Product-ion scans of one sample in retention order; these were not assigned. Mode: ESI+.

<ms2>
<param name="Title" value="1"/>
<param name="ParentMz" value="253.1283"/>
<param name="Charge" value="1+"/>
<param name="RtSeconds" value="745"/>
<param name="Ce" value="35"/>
<Mz>85.1045 90.9740 97.0735 127.0060 144.9888 157.0957 162.9061 169.0493 199.0552 210.9290 216.8765 235.0199</Mz>
<intensity>7 4 2 12 38 3 100 6 16 4 24 8</intensity>
</ms2>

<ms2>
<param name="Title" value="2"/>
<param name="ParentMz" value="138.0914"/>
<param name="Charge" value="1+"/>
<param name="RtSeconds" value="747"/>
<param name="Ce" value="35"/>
<Mz>121.0822 122.0159</Mz>
<intensity>100 3</intensity>
</ms2>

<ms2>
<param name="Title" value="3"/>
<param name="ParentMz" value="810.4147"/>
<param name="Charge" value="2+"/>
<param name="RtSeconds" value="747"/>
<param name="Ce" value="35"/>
<Mz>665.9094 666.6542 680.0649 681.0270 722.5283 723.4839 727.6227 736.5515 737.5352 788.0427 789.0114 793.2046 793.8802 801.8580 994.3903 1065.4359 1066.4524 1164.3832 1165.4291 1166.4817 1221.4558 1222.4668</Mz>
<intensity>8 7 49 8 12 4 3 100 20 15 4 6 3 14 5 9 4 18 11 4 8 6</intensity>
</ms2>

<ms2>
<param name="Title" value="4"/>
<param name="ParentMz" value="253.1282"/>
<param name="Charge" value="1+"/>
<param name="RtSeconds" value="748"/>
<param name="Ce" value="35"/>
<Mz>85.0432 109.1184 127.0421 144.9757 157.1014 161.1338 162.8867 169.0980 193.1005 197.1107 199.1033 207.0295 209.0531 210.9643 212.0208 217.0244 225.2539 229.0791 235.0645 236.1931 236.9957 243.8569</Mz>
<intensity>7 4 12 33 3 3 100 6 5 4 18 6 6 6 5 35 4 4 50 3 2 20</intensity>
</ms2>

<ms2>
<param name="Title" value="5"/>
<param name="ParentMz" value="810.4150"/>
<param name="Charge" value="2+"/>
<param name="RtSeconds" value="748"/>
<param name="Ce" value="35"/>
<Mz>308.1287 665.8375 666.7990 680.1039 681.0641 722.6160 727.7156 736.3222 737.1343 788.1060 789.3135 793.3737 793.9947 801.9062 994.4599 1065.4907 1066.4673 1164.4458 1165.4727 1166.4854 1221.4781 1222.4836</Mz>
<intensity>6 13 13 93 13 17 9 100 96 28 4 6 6 25 9 12 9 34 20 7 11 9</intensity>
</ms2>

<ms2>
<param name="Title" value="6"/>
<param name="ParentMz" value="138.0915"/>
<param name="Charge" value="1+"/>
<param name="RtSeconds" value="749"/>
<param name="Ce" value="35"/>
<Mz>121.0382 121.9887</Mz>
<intensity>100 9</intensity>
</ms2>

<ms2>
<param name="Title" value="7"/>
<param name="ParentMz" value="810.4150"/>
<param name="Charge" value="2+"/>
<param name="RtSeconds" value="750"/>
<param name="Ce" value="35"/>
<Mz>666.2613 679.6482 680.3386 722.7362 723.5518 736.7385 737.4630 787.7678 788.3959 789.0369 793.5627 801.5186 802.2107 803.0042 995.4454 1065.4352 1066.4768 1164.4426 1165.4683 1166.4701 1221.3933 1222.5203</Mz>
<intensity>15 7 61 14 4 100 29 4 12 8 6 5 56 7 4 7 7 16 21 7 5 11</intensity>
</ms2>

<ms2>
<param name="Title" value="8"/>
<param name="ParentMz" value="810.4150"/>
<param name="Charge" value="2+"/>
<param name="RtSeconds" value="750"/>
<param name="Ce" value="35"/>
<Mz>665.8845 666.6559 679.8254 680.5361 681.4789 722.3931 723.2368 736.3092 737.0765 788.0972 789.1490 793.5992 801.3683 802.0324 994.4185 1065.3787 1066.4097 1164.4652 1165.4781 1166.4973 1221.4984 1222.5121</Mz>
<intensity>10 12 56 39 5 13 11 85 100 28 5 8 7 20 8 10 8 30 18 6 12 9</intensity>
</ms2>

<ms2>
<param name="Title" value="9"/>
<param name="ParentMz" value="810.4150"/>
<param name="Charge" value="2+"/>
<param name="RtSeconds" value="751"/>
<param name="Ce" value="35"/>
<Mz>665.8058 666.4470 680.0729 680.9799 722.3586 723.1142 728.0783 736.3143 737.1012 788.1702 789.1653 793.7762 801.8049 802.5179 994.3975 1065.3987 1066.4678 1164.4612 1165.4769 1166.4436 1221.5026 1222.4835</Mz>
<intensity>9 9 66 13 11 12 5 73 100 25 4 8 39 8 6 11 8 28 15 7 10 7</intensity>
</ms2>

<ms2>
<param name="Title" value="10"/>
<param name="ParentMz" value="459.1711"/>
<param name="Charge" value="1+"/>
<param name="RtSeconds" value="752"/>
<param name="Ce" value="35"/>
<Mz>306.7946 321.2837 405.1295 422.9610 441.0057</Mz>
<intensity>6 3 14 25 100</intensity>
</ms2>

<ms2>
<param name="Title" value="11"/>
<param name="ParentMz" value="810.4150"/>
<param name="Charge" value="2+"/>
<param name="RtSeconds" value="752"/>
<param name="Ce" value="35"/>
<Mz>666.1161 679.8314 680.4841 722.2883 723.0410 727.7370 728.5602 736.3687 737.0628 738.0062 788.1305 793.1530 794.0141 801.8124 994.2790 1065.3676 1066.5029 1164.4305 1165.4221 1166.3901 1221.4744 1222.4607</Mz>
<intensity>23 45 45 11 13 8 4 100 88 5 29 7 5 28 7 13 6 32 18 6 11 7</intensity>
</ms2>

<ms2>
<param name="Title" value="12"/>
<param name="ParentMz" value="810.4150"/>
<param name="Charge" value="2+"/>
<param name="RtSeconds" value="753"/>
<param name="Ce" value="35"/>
<Mz>665.8864 666.5693 680.0493 681.0286 722.3015 723.0408 727.5921 736.3118 737.0883 788.0912 789.0328 793.1422 801.3303 801.9802 994.4257 1065.4121 1066.4868 1164.4763 1165.4984 1166.5227 1221.4452 1222.5432</Mz>
<intensity>11 9 70 18 11 12 4 81 100 21 5 7 6 40 4 12 7 23 18 5 10 7</intensity>
</ms2>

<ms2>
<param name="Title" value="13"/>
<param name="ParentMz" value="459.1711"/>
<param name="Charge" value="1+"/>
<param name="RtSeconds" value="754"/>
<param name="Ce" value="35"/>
<Mz>162.9722 307.0219 321.1436 405.1013 423.0297 440.9931</Mz>
<intensity>2 5 2 12 24 100</intensity>
</ms2>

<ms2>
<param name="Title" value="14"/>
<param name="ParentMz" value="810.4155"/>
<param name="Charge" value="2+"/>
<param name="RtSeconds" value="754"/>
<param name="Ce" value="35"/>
<Mz>665.9047 666.6240 679.8199 680.4969 681.5659 722.5971 727.7758 736.5876 737.5703 787.8273 788.5027 793.1151 793.9731 801.7201 994.3682 1065.3345 1066.4287 1164.4937 1165.4919 1166.4636 1221.4756 1222.5165</Mz>
<intensity>9 6 28 29 3 12 5 100 14 10 7 5 4 13 5 8 5 20 8 4 7 5</intensity>
</ms2>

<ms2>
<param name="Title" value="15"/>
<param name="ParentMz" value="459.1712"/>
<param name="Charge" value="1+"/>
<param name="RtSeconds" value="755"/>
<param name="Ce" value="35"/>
<Mz>162.9585 288.9462 306.9808 321.1715 405.0300 422.9681 441.0042</Mz>
<intensity>4 3 10 4 19 30 100</intensity>
</ms2>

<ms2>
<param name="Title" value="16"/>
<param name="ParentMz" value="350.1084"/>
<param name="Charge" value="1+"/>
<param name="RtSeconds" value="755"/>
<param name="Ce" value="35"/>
<Mz>171.0575 180.1429 289.0309 315.1211 331.1670 332.2217 332.8410</Mz>
<intensity>13 3 8 2 5 22 100</intensity>
</ms2>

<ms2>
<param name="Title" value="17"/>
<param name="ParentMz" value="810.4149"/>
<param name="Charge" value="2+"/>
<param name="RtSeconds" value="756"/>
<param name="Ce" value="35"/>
<Mz>666.0602 667.0657 680.0010 680.9943 722.3433 722.9468 728.0804 736.5762 737.5120 788.0796 789.2109 793.3577 794.4050 801.7153 994.3360 1065.2961 1066.3853 1164.5040 1165.5300 1166.5485 1221.4714 1222.5781</Mz>
<intensity>13 4 54 11 9 6 3 100 21 14 3 7 3 13 4 9 4 20 14 4 7 5</intensity>
</ms2>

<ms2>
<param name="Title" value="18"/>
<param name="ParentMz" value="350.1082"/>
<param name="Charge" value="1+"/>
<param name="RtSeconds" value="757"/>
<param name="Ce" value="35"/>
<Mz>171.0181 180.1019 288.9650 314.9922 331.3288 332.7393</Mz>
<intensity>11 3 4 2 5 100</intensity>
</ms2>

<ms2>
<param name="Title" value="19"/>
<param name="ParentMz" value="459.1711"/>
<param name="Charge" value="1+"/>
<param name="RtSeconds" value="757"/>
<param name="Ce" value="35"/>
<Mz>162.9879 288.9775 297.1249 306.9230 321.1954 405.0797 422.9593 440.3923 441.0096</Mz>
<intensity>4 2 2 14 4 22 35 12 100</intensity>
</ms2>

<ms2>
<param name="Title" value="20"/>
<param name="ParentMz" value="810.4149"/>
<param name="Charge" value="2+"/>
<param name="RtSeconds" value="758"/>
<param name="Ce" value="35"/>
<Mz>666.1701 666.9114 680.1917 681.1215 722.7003 723.4982 736.4417 737.1305 787.9169 788.5478 793.6526 802.2523 994.4113 995.3789 1065.5085 1066.4707 1164.4573 1165.4736 1166.5195 1221.5166 1222.5125 1223.5632</Mz>
<intensity>19 4 78 16 16 6 65 100 4 23 6 84 4 4 10 10 19 25 8 9 10 4</intensity>
</ms2>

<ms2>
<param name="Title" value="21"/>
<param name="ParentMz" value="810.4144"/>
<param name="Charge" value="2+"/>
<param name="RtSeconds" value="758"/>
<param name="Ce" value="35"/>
<Mz>666.0580 667.0726 680.0539 681.0007 722.5800 727.7366 736.3405 737.0663 737.9026 788.0522 789.0643 793.0727 794.0185 801.7704 994.4843 1065.4324 1066.4343 1164.3950 1165.4744 1166.5151 1221.4072 1222.4757</Mz>
<intensity>20 5 84 17 17 7 100 86 9 23 7 7 6 20 7 13 9 31 21 7 13 7</intensity>
</ms2>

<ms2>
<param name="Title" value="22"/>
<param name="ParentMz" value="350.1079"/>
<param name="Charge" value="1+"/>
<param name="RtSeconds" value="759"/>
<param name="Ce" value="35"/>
<Mz>171.0576 180.1671 289.0041 315.0020 331.1536 332.7402</Mz>
<intensity>12 3 2 2 5 100</intensity>
</ms2>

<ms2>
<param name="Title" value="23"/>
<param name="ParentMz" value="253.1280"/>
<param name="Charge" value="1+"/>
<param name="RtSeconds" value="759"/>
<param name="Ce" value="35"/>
<Mz>85.0544 91.1184 97.1129 127.0691 136.1674 144.9765 157.1109 162.9546 168.9966 198.9784 210.9758 212.9907 217.1148 234.1672 235.0377 236.0649</Mz>
<intensity>7 9 2 12 3 38 5 100 7 23 5 3 19 4 9 2</intensity>
</ms2>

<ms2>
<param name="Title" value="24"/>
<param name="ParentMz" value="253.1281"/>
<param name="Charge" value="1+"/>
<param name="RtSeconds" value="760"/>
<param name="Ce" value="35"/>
<Mz>85.0494 90.8714 97.0664 126.9512 136.0475 144.9576 157.0421 162.9054 168.9841 199.0583 210.9853 212.9166 217.0215 235.1021</Mz>
<intensity>9 13 3 10 3 42 6 100 8 25 3 2 17 7</intensity>
</ms2>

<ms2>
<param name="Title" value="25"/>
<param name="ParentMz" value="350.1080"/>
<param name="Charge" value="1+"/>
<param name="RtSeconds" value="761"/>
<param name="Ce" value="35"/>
<Mz>171.0396 180.0654 315.2479 331.0912 332.2674 332.8743</Mz>
<intensity>14 3 2 6 24 100</intensity>
</ms2>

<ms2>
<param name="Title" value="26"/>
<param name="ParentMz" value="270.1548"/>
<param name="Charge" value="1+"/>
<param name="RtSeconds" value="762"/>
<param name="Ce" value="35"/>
<Mz>154.9493 227.1955 227.9802 252.1402 252.9064</Mz>
<intensity>2 3 6 26 100</intensity>
</ms2>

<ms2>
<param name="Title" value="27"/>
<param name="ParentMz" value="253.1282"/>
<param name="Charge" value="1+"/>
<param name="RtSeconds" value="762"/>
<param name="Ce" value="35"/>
<Mz>84.9824 91.0929 97.1156 127.0004 136.1400 144.9550 157.0576 162.8996 169.0013 198.9544 210.9934 217.1417 235.0804</Mz>
<intensity>8 10 2 12 2 36 5 100 8 23 2 17 6</intensity>
</ms2>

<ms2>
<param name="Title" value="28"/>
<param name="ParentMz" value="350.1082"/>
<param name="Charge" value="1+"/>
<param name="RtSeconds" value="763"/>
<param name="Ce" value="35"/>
<Mz>171.0549 180.1455 303.1085 314.9960 331.0963 332.2004 332.8443</Mz>
<intensity>14 3 2 3 6 20 100</intensity>
</ms2>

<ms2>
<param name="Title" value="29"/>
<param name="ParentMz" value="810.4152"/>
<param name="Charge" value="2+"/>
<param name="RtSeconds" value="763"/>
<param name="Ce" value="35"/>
<Mz>666.0422 680.0250 681.0527 722.5889 723.5231 727.9915 736.3068 736.9130 737.5754 787.7964 788.5402 793.0749 794.0714 801.7841 994.3979 1065.4547 1066.4744 1164.3884 1165.4258 1166.4625 1221.5205 1222.5088</Mz>
<intensity>23 88 19 23 8 7 100 83 29 18 19 11 7 27 8 14 8 34 22 8 13 10</intensity>
</ms2>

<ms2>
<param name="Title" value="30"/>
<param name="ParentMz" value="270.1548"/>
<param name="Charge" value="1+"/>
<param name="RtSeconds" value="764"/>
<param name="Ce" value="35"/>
<Mz>154.9902 227.9699 252.8483</Mz>
<intensity>3 4 100</intensity>
</ms2>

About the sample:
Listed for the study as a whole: Jatropha curcas, blank sample
Mass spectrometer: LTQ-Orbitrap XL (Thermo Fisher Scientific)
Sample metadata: organism: Jatropha curcas; dev stage: stage 4; tissue: fruit; isolate: KDRI2022_SE15_JC0004
Title: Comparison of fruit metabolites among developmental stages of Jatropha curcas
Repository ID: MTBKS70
